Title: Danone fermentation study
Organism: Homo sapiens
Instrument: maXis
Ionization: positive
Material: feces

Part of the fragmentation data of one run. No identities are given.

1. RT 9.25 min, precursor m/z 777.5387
81.0302 (9) 87.0450 (7) 117.0904 (7) 186.1223 (6) 264.1870 (6)
291.2208 (4) 371.2438 (5) 554.8982 (5) 735.4764 (5) 757.5094 (6)
772.5884 (4) 774.2469 (4) 774.7468 (6) 775.0642 (16) 775.5056 (11)
775.5732 (13) 776.0217 (9) 777.5387 (100)

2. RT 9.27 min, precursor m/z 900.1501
115.0752 (14) 117.0914 (39) 137.1082 (13) 159.1397 (20) 175.1299 (14)
186.1246 (16) 563.3788 (26) 587.5555 (16) 621.4232 (26) 679.4586 (18)
737.4984 (15) 815.5589 (14) 853.5687 (13) 896.2709 (14) 897.5878 (22)
897.6523 (27) 898.5912 (14) 900.1485 (100)

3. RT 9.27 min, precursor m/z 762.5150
81.0311 (17) 87.0437 (19) 99.0813 (15) 117.0893 (18) 157.1225 (22)
159.1372 (16) 175.1343 (19) 233.1734 (23) 273.2037 (13) 307.2614 (14)
438.2861 (16) 467.3101 (20) 496.3307 (14) 737.5055 (20) 759.5309 (12)
760.0361 (26) 760.5299 (30) 762.5152 (100)

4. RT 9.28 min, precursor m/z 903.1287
117.0918 (5) 157.1196 (2) 175.1325 (3) 233.1715 (3) 331.2292 (2)
389.2481 (2) 447.2910 (2) 563.3834 (3) 621.4146 (3) 679.4561 (3)
899.1484 (3) 899.6384 (3) 899.9605 (3) 900.1428 (23) 900.6478 (23)
901.1537 (12) 901.6198 (19) 903.1284 (100)

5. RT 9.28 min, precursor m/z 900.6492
87.0454 (16) 99.0821 (14) 117.0911 (33) 157.1188 (18) 175.1332 (21)
389.2608 (22) 447.2919 (12) 505.3424 (15) 563.3765 (23) 621.4232 (19)
679.4656 (20) 735.4814 (11) 737.5048 (14) 795.5432 (25) 897.6736 (15)
898.1576 (20) 899.1313 (39) 900.6470 (100)

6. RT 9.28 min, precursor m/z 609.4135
87.0447 (4) 99.0813 (5) 117.0900 (10) 147.1166 (3) 159.1402 (4)
175.1282 (9) 186.1239 (9) 215.1454 (6) 233.1628 (4) 244.1659 (4)
247.8321 (7) 264.2725 (4) 273.1932 (5) 302.2108 (4) 563.3701 (7)
606.3965 (5) 607.4766 (4) 609.4143 (100)

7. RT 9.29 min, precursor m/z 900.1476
87.0445 (12) 99.0795 (14) 117.0902 (39) 175.1329 (12) 233.1771 (12)
389.2516 (13) 447.2961 (15) 505.3372 (13) 563.3715 (18) 621.4140 (22)
679.4585 (20) 680.4584 (13) 737.5060 (23) 738.5050 (12) 795.5391 (14)
853.5874 (14) 897.6660 (20) 900.1489 (100)

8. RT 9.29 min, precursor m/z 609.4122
117.0894 (4) 157.1013 (4) 177.1149 (3) 228.8158 (3) 247.8303 (8)
267.1732 (4) 273.1887 (4) 313.1934 (3) 379.2400 (3) 438.2943 (3)
438.8040 (3) 447.2920 (5) 467.8068 (3) 505.3400 (3) 563.3820 (3)
606.3976 (3) 606.4630 (3) 609.4124 (100)

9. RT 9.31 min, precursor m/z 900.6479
99.0798 (11) 117.0919 (10) 175.1330 (13) 233.1738 (9) 389.2505 (11)
447.2929 (10) 505.3336 (10) 563.3749 (8) 621.4208 (16) 679.4543 (10)
737.5012 (15) 795.5441 (12) 853.5806 (7) 897.6676 (14) 898.1716 (14)
898.6667 (8) 899.1359 (10) 900.6534 (100)

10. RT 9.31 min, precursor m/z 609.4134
81.0309 (6) 99.0817 (4) 117.0901 (6) 186.1201 (4) 215.1477 (4)
228.8205 (3) 233.1789 (5) 244.1662 (4) 247.8324 (4) 267.1747 (7)
273.1854 (7) 351.7183 (3) 371.2398 (3) 380.2451 (3) 389.2530 (4)
505.3347 (6) 563.3687 (3) 609.4133 (100)

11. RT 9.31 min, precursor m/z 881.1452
87.0450 (42) 99.0798 (28) 101.0958 (31) 108.0855 (41) 115.0745 (35)
117.0910 (100) 157.1242 (15) 159.1360 (17) 175.1312 (74) 204.1537 (29)
233.1717 (86) 262.1960 (20) 291.2184 (31) 349.2634 (17) 483.3479 (17)
878.6281 (18) 878.9691 (29) 879.6359 (17)

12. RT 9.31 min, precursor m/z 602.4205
99.0801 (31) 117.0922 (39) 175.1319 (50) 186.1240 (42) 215.1487 (33)
233.1740 (30) 244.1669 (22) 247.8304 (37) 267.1747 (25) 273.1857 (32)
319.1890 (100) 331.2036 (24) 365.1286 (18) 389.2500 (39) 438.2859 (18)
447.2871 (35) 503.3144 (19) 505.3311 (17)
